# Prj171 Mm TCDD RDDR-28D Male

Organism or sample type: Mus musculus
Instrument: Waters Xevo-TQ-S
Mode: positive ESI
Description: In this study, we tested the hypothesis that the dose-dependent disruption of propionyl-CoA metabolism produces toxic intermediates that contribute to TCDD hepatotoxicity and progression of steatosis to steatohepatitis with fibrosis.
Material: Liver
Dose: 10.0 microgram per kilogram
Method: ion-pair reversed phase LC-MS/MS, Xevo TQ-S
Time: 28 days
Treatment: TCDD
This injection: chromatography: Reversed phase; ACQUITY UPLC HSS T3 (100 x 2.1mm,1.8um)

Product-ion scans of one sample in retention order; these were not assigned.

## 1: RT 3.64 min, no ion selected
strong (>30%): 150.100 194.000
medium (5-30%): 156.100

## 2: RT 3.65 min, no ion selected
strong (>30%): 150.100 194.000
medium (5-30%): 156.100

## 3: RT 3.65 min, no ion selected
strong (>30%): 150.100 194.000
medium (5-30%): 156.100 208.000

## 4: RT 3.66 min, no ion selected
strong (>30%): 150.100 194.000
medium (5-30%): 156.100 208.000

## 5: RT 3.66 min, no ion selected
strong (>30%): 150.100 194.000
medium (5-30%): 156.100 208.000

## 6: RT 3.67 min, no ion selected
strong (>30%): 150.100 194.000
medium (5-30%): 156.100

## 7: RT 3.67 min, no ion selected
strong (>30%): 150.100 194.000
weak (<5%): 156.100

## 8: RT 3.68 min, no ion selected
strong (>30%): 150.100 194.000
medium (5-30%): 156.100

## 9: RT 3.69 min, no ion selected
strong (>30%): 150.100 194.000
medium (5-30%): 156.100 208.000

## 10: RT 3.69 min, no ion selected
strong (>30%): 150.100 194.000
medium (5-30%): 156.100 208.000

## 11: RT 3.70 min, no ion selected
strong (>30%): 150.100 194.000
medium (5-30%): 156.100

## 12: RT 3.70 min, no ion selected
strong (>30%): 150.100 194.000
medium (5-30%): 156.100
